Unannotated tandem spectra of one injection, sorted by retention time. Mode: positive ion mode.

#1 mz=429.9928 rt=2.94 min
strong (>30%): 229.0452
medium (5-30%): 116.0127 126.0318 173.9755 180.0163 201.9534 202.9574 212.0067 230.0456 270.9761 298.9627 327.0129 429.9920
weak (<5%): 257.0253 275.9839 298.0382 300.0284 327.9754

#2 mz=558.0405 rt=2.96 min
strong (>30%): 150.9776 162.9730 215.0348 219.0077 236.0258 264.0054
medium (5-30%): 86.0549 116.0150 132.9755 133.9608 151.9607 167.0417 177.0139 183.0640 216.0393 237.0210 360.0176 537.0491

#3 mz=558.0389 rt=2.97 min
strong (>30%): 150.9781 219.0087 236.0265 264.0095
medium (5-30%): 84.0040 133.9625 148.0381 151.9599 162.9710 180.9727 183.0605 200.0448 215.0336 229.0380 231.0117 237.0106 244.9968 301.0130

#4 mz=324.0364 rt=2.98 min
strong (>30%): 179.0322 324.0368
medium (5-30%): 137.0055 150.0072 151.0503 207.0141
weak (<5%): 121.0152 122.0040 123.0317 136.0337 138.0160 148.9983 151.0175 164.0192 167.0383 177.9859 181.0443 208.0158

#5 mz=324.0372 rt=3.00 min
strong (>30%): 324.0363
medium (5-30%): 137.0052 151.0501 179.0321 207.0128
weak (<5%): 121.0186 122.0278 136.0326 138.0229 150.0052 151.0145 163.0089 177.9897 181.0367 208.0141 209.0309 292.9778 295.0089

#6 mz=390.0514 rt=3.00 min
strong (>30%): 120.0219 132.0169 188.0537 273.0279 277.0236 390.0512
medium (5-30%): 86.0539 98.0497 105.0214 115.0042 119.0136 130.0019 133.0208 159.0083 188.0224 189.0563 245.0458 278.0262

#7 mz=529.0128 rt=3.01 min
strong (>30%): 130.0019 227.0100 254.9909 282.9727
medium (5-30%): 157.9842 228.0121 229.0447 255.9955 283.9777 379.9765 380.9831

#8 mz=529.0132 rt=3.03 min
strong (>30%): 130.0034 227.0100 254.9921 282.9710
medium (5-30%): 228.0141 229.0205 229.0465 255.9935 283.9755 379.9852

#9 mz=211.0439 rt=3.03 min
strong (>30%): 211.0446
medium (5-30%): 86.0546 153.9885 183.0630
weak (<5%): 98.0105 138.0494 138.0673 184.0331 185.0640

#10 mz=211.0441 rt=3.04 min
strong (>30%): 211.0418
medium (5-30%): 86.0511 98.0124 138.0594 148.0024 183.0627
weak (<5%): 114.0477 133.0383 135.0291 139.0629 140.0739 152.9898 153.9992 155.0039 155.0700 161.9451 175.9664 185.0827

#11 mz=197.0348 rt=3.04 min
strong (>30%): 197.0335
medium (5-30%): 84.8964 98.0108 153.9988 155.8904 169.0545
weak (<5%): 85.0202 95.0187 113.0033 124.0517 124.9803 127.0244 135.0528 153.9652 170.0562

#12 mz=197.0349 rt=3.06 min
strong (>30%): 169.0543 197.0351
medium (5-30%): 98.0169 100.0270 113.9982 116.9284 124.0139 141.0728 153.9954 162.8625 190.9436
weak (<5%): 127.0295

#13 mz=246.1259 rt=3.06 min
strong (>30%): 246.1271
medium (5-30%): 106.0367 120.0228 143.0068 173.0358
weak (<5%): 85.0623 86.0559 87.9854 102.9666 116.0052 129.0127 155.0128 183.9786 189.0478 199.9957 202.1216 213.9769 217.0320

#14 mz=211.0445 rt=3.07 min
strong (>30%): 211.0450
medium (5-30%): 86.0542 153.9980
weak (<5%): 84.0330 98.0175 100.8980 114.0339 128.0295 132.0138 141.9977 155.0811 166.9788 167.0692 169.0198 183.0542 184.9902 193.0040 204.8758

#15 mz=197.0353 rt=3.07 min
strong (>30%): 197.0365
medium (5-30%): 109.0340 153.9990 160.9700 169.0542
weak (<5%): 98.0133 122.0259 123.0304 149.0401 153.9735 195.0184

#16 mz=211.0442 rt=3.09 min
strong (>30%): 211.0440
medium (5-30%): 86.0554 98.0125 183.0612
weak (<5%): 129.8553 129.9201 143.9868 153.9768 153.9981 154.0259 155.0046 161.9327 166.9817 167.0451 167.8729 191.0567 192.0115 199.9698

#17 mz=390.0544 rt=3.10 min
strong (>30%): 132.0181 188.0548 273.0300 277.0240 390.0548
medium (5-30%): 86.0557 91.0124 105.0193 118.0086 120.0219 130.0039 143.0162 189.0587 231.0412 245.0533 246.0518 274.0312 278.0262

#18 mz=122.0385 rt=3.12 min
strong (>30%): 105.0202
medium (5-30%): 90.9011 99.8902 104.9954 105.0420 106.0232 117.8997 122.0396
weak (<5%): 103.0037

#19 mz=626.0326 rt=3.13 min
strong (>30%): 177.9774 183.0634 205.9593 211.0448 273.0059 300.9876 326.0544 397.9936
medium (5-30%): 116.0151 159.9759 187.9566 206.9619 229.0482 274.0079 301.9903 327.0562 398.9979 511.0218

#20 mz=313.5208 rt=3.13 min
strong (>30%): 116.0153 177.9785 205.9580 273.0054 300.9881
medium (5-30%): 86.0554 131.9976 159.9742 178.9796 183.0664 187.9590 216.9649 230.9801 274.0058 301.9911
weak (<5%): 186.0100 211.0471

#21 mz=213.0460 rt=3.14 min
strong (>30%): 213.0474
weak (<5%): 86.0191 86.0555 120.9229 123.0233 140.0738 143.9261 146.9634 158.9034 179.9676 185.0219 189.9673 195.0276 204.9652 211.0434

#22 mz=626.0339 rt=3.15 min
strong (>30%): 177.9762 183.0634 205.9584 211.0446 273.0066 300.9890 326.0541 397.9972
medium (5-30%): 116.0156 159.9766 187.9550 212.0477 229.0478 274.0082 301.9896 327.0573 399.0029 511.0244

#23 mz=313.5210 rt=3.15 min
strong (>30%): 116.0157 177.9767 205.9592 273.0051 300.9883
medium (5-30%): 86.0561 131.9948 159.9783 183.0647 186.0112 187.9555 204.9801 230.9796 274.0109 301.9834
weak (<5%): 216.9719

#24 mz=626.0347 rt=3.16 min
strong (>30%): 177.9768 183.0645 205.9583 211.0460 273.0057 300.9888 326.0554 397.9936
medium (5-30%): 116.0164 159.9759 187.9600 212.0490 229.0453 274.0080 327.0594 398.9977 511.0248 622.7388

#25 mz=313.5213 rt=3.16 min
strong (>30%): 116.0169 177.9774 205.9568 273.0061 300.9900
medium (5-30%): 159.9768 178.9827 183.0631 187.9597
weak (<5%): 86.0567 156.0083 206.9632

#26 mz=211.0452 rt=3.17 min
strong (>30%): 211.0466
medium (5-30%): 86.0563 98.0158 154.0005 183.0637
weak (<5%): 84.0410 85.0007 113.0197 122.0059 136.0509 143.0480 146.0253 152.9896 163.9031 177.9965 180.9715 186.0350 200.8555

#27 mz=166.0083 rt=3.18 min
strong (>30%): 84.9206 120.0227 166.0089
medium (5-30%): 98.0399 102.9921 121.0271 122.0244 123.9595 124.0349 130.9380 130.9861 132.9531 139.0573 148.0222 148.9931 150.8984 153.9913

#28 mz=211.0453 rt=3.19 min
strong (>30%): 211.0453
medium (5-30%): 86.0548 98.0156 183.0631
weak (<5%): 114.0400 127.0248 135.0471 136.0455 155.0081 155.9474 182.0424 188.9797 194.0099 194.9855 205.9306 209.0343

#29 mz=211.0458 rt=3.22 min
strong (>30%): 211.0461
medium (5-30%): 86.0571 98.0143 114.0383 154.0006 183.0627
weak (<5%): 125.0146 131.9131 138.0591 155.0063 161.9415 166.9446 168.0215 175.9757 179.9952 186.8684 193.0615 205.9278

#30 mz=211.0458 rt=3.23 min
strong (>30%): 211.0453
medium (5-30%): 86.0569 183.0650
weak (<5%): 98.0141 109.0390 113.0132 114.0412 131.0252 148.9458 152.9949 154.0041 155.0617 155.0854 155.9632 168.0147 168.9952 184.0681 194.9995

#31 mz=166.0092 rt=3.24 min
strong (>30%): 120.0239
medium (5-30%): 84.9198 103.0041 106.9994 121.0022 124.0315 125.0263 125.9254 143.9295 148.9850 153.9403 161.9255 166.0070

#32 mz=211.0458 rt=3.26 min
strong (>30%): 211.0473
medium (5-30%): 86.0571 98.0133 114.0401 183.0665
weak (<5%): 109.0453 125.0078 138.0672 153.9981 155.0045 156.0721 164.0141 166.0690 167.0832 188.0054 190.9233 195.0274 197.0071

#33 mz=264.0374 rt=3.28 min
strong (>30%): 120.0252 166.0085
medium (5-30%): 99.0321 103.0080 121.0337 157.0696 164.9894 166.0319 166.1009 167.0122 178.9077 213.0270 228.9859 233.9540 237.9276 239.9213 243.9485 245.8607

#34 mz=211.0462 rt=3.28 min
strong (>30%): 211.0478
medium (5-30%): 86.0566 98.0139 144.9808 153.9993 183.0688
weak (<5%): 91.0151 114.0395 117.0379 125.0037 138.0542 143.9329 145.9459 155.0783 166.9351 167.0763 167.8767 187.9305

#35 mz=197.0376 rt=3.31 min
strong (>30%): 197.0372
medium (5-30%): 80.0150 98.0142 121.0458 128.0099 141.0772 154.0023 164.9802 167.8965 169.0518 169.9653
weak (<5%): 129.9886 180.0189

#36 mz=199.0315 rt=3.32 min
strong (>30%): 199.0317
weak (<5%): 121.0203 122.0332 127.9991 130.0112 136.0101 139.0222 140.0152 140.8961 143.0129 153.9023 157.9834 163.0730 174.8888 175.1853 182.0098 183.0054 184.0122

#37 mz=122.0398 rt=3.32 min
strong (>30%): 105.0218
medium (5-30%): 79.0174 100.0080 106.0244 122.0392

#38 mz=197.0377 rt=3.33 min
strong (>30%): 197.0365
medium (5-30%): 100.0307 169.0574
weak (<5%): 95.0404 98.0138 110.0484 125.8969 128.9914 150.0382 151.9925 152.0360 170.0405 172.8945 174.8923 190.9152

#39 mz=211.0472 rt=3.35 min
strong (>30%): 211.0497
medium (5-30%): 86.0539 98.0142 114.0341 138.0586 155.0798 183.0623
weak (<5%): 82.9075 100.0289 141.0107 143.9309 148.0063 150.9589 154.0029 154.0501 168.0057 182.0351 183.0327

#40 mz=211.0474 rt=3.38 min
strong (>30%): 211.0471
medium (5-30%): 86.0571 98.0162 138.0671 154.0050 169.0008
weak (<5%): 83.0483 87.0590 114.0381 161.9276 166.9532 167.8755 168.8719 182.9646 183.0695 185.0831 192.9647 195.0362

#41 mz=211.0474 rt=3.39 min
strong (>30%): 211.0473
medium (5-30%): 86.0561 98.0146 138.0633 183.0667
weak (<5%): 89.0202 99.0253 108.8559 131.8726 155.0113 155.0866 164.9223 169.9328 184.0717 184.9301 185.0795 194.0076 196.0175

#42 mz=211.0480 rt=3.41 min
strong (>30%): 211.0488
medium (5-30%): 86.0561 154.0048 166.0469 183.0641
weak (<5%): 86.9158 98.0041 102.9211 114.0438 125.9285 127.0245 129.9218 137.9927 139.0634 148.9400 166.9581 166.9848

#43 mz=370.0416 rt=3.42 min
strong (>30%): 177.9832 229.0515 273.0101 300.9933
medium (5-30%): 86.0572 159.9761 183.0662 184.0525 184.1016 205.9595 229.1124 230.0535 242.0269 243.0293 262.9545 304.8902 315.0688 322.9316

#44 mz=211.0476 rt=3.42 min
strong (>30%): 211.0476
medium (5-30%): 86.0561 98.0114 114.0399 154.0004 183.0657
weak (<5%): 87.0604 98.9310 114.9029 125.9288 126.0696 138.0640 145.9443 155.0838 184.0775 185.0820 189.9190 205.9358

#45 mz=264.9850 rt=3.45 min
strong (>30%): 264.9858
medium (5-30%): 100.0529 113.0501 116.9423 120.0213 158.9377 158.9608 164.0430 165.0367 196.9202 198.8696 210.0098 219.7823 239.0830 241.0062 241.7853 250.0103
weak (<5%): 193.9965

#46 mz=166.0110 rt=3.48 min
strong (>30%): 120.0258 166.0077
medium (5-30%): 84.9199 91.0104 102.9253 119.9053 123.0362 124.0309 130.9832 133.9303 134.0339 136.9901 138.9758 139.0529 140.0591 147.9059 147.9729 162.9899

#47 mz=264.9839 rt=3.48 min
strong (>30%): 264.9877
medium (5-30%): 134.8736 140.8577 141.0021 146.9554 163.9999 165.0412 194.8702 238.7540 244.9727 250.0084 259.0184

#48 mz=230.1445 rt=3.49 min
strong (>30%): 230.1435
medium (5-30%): 163.8827 181.0115 192.9501 210.8024 210.9307 212.0706
weak (<5%): 152.9942 182.0200

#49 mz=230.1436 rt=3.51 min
strong (>30%): 230.1461
medium (5-30%): 118.8885 125.0148 144.9582 166.8723 166.9090 180.9662 181.0081 182.0187 182.9066 196.8521 200.9158 200.9765 210.8545 212.1445

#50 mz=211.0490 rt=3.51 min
strong (>30%): 86.0578 211.0481
medium (5-30%): 98.0166 109.0222 138.0741 139.0717 154.0079 155.0189 183.0684 204.8658
weak (<5%): 112.9807 113.0197 143.9343 147.8783 159.0084 168.8699 176.9284 193.9757

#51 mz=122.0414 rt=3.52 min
strong (>30%): 105.0232
medium (5-30%): 104.9817 106.0245 107.0138
weak (<5%): 106.8485

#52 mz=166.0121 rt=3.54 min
strong (>30%): 120.0265
medium (5-30%): 84.9231 103.0068 120.1052 120.9848 121.0295 125.0167 125.9329 130.9889 140.0615 143.9314 152.9976 161.9323 162.9908 166.0107
weak (<5%): 93.0271 139.0595

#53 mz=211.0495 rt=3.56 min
strong (>30%): 211.0488
medium (5-30%): 86.0590 98.0178 154.0037 183.0660
weak (<5%): 97.0333 99.0180 113.0222 114.0310 145.9277 146.0173 149.8697 164.9968 169.8608 169.9995 182.9141 187.9448 202.9963

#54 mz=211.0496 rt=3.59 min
strong (>30%): 211.0501
medium (5-30%): 86.0573 98.0143 154.0079 155.0123 183.0697
weak (<5%): 84.9221 87.0485 122.0160 128.9289 138.0662 139.0317 168.8797 170.0123 192.9892

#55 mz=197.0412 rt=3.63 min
strong (>30%): 197.0424
medium (5-30%): 81.0220 97.0228 98.0181 99.0185 100.0318 109.9528 124.0583 126.9195 139.0505 152.9859 153.8890 154.0056 169.0548 169.0738 170.9784 174.9142
weak (<5%): 167.0116

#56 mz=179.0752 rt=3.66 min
strong (>30%): 123.0358 179.0730
medium (5-30%): 84.9210 119.0289 121.0207 122.0270 132.0066 133.9312 136.8709 137.0086 153.0685 153.9969 162.9978 165.9986 170.9647 172.9125 175.9908
weak (<5%): 114.8938

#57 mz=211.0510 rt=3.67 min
strong (>30%): 86.0585 211.0500
medium (5-30%): 98.0132 183.0636
weak (<5%): 130.9438 137.0132 138.0559 139.0593 143.9336 147.9285 154.0063 164.0054 167.0848 173.9841 178.0292 186.8461 200.9221 207.9877

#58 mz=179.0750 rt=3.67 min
strong (>30%): 123.0375 179.0749
medium (5-30%): 79.0569 96.0010 98.0166 113.8850 121.0290 143.9620 144.9935 151.0546 153.0578 156.9478 162.0233 165.9134 166.0033 170.9197 175.9944 176.1469

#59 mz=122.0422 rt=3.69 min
strong (>30%): 105.0227 122.0405
medium (5-30%): 103.0065 106.0283 115.8816

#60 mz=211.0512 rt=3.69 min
strong (>30%): 211.0497
medium (5-30%): 80.9987 86.0609 113.0226 114.0383 138.0630 153.0030 154.0069 155.0782 161.9322 183.0705
weak (<5%): 98.0151 151.0581 166.7934 166.9486 189.9224 193.9978 194.0216

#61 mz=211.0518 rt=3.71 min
strong (>30%): 211.0517
medium (5-30%): 86.0578 114.0439 138.0631 154.0050 161.9353 183.0611 188.9113
weak (<5%): 87.0579 98.0156 115.9484 149.8757 149.9101 183.0858 185.0000 186.8990

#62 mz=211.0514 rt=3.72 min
strong (>30%): 86.0590 154.0072 211.0525
medium (5-30%): 84.9290 86.0865 98.0160 99.0071 126.0258 127.0305 136.9883 148.9857 151.9740 155.0825 183.0262 183.0707 195.0053 197.0506 204.9494

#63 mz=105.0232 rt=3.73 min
strong (>30%): 105.0258
medium (5-30%): 76.9810 79.0174 98.9813 103.0107

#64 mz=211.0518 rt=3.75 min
strong (>30%): 211.0531
medium (5-30%): 84.9228 86.0582 114.0412 138.0676 154.0068
weak (<5%): 95.0314 98.0184 110.0103 110.9760 135.0263 140.0833 149.9959 173.0364 183.0784 187.9406 192.9973 204.8863

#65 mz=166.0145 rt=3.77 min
strong (>30%): 120.0284
medium (5-30%): 84.9226 120.9038 121.0297 121.0450 124.0295 125.9293 130.9903 138.9200 154.0030 166.0132
weak (<5%): 95.0068 103.0053 135.9448 148.9929

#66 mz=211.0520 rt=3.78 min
strong (>30%): 211.0535
medium (5-30%): 98.0184 114.0412 136.0528 138.0691 147.9671 154.0083 155.0859
weak (<5%): 99.0579 131.9387 139.9347 151.9702 160.9747 167.0802 171.9331 183.0697 185.0855 204.9165

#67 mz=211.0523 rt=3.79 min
strong (>30%): 211.0523
medium (5-30%): 86.0590 98.0158 183.0691
weak (<5%): 127.0335 131.8748 138.0681 141.0021 149.8739 152.9890 166.0537 168.0023 169.0013 184.0759 185.9681 187.8719 188.8910 196.0575

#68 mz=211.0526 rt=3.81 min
strong (>30%): 211.0524
medium (5-30%): 86.0552 138.0460 138.0697 140.0803 154.0041 154.0259 155.0904 181.9539 183.0678 194.0166 198.0422
weak (<5%): 76.8955 114.0564 128.9307 156.9610 157.9638 166.0508

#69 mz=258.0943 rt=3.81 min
strong (>30%): 86.0590 132.0447
medium (5-30%): 87.0594 93.0042 102.9154 120.0293 127.0572 133.0515 134.0372 159.8071 179.9910 190.8707 192.9572 193.9281 206.9395 234.7710 238.9813 243.0117

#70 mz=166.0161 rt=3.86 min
strong (>30%): 84.9239 120.0301
medium (5-30%): 83.0231 106.9981 119.0077 121.0337 121.9659 124.0313 126.0025 130.9854 137.0170 139.0619 143.9356 148.0133 148.9969 166.0160
weak (<5%): 117.9037 125.9370

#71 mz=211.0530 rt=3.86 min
strong (>30%): 211.0544
medium (5-30%): 86.0581 98.0164 138.0637 154.0107 183.0688
weak (<5%): 114.9057 129.0501 140.0837 151.0068 153.0650 154.9952 160.9908 165.0753 166.9761 168.0663 183.0444 194.0216

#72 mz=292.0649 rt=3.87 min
strong (>30%): 120.0286 166.0154
medium (5-30%): 109.0517 126.9549 127.0494 128.0601 133.9408 135.9491 148.9939 211.0507 221.8936 226.8898 226.9712 246.0909 250.0140 253.8933 272.9198 288.9518

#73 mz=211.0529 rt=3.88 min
strong (>30%): 211.0528
medium (5-30%): 86.0596 114.0403 115.0464 138.0657 154.0061 155.0870 183.0684
weak (<5%): 80.9997 97.0621 99.0442 111.0271 128.0377 149.8781 152.1050 181.0150 182.0642 192.9206

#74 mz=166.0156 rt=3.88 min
strong (>30%): 120.0285
medium (5-30%): 84.9253 102.9270 111.9895 120.9307 122.9646 124.0323 136.0559 137.0280 138.9586 166.0184
weak (<5%): 84.9088 125.9326

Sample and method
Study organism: Escherichia coli
MS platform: maXis 4G
Preparation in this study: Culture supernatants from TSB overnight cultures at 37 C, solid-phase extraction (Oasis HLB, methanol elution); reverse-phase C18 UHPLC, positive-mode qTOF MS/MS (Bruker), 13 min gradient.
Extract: solid-phase extraction, methanol eluate
Medium: tryptic soy broth
Material: culture supernatant
Title: AMG Bloom Attack
Keywords: bacteria, cultures, bloom
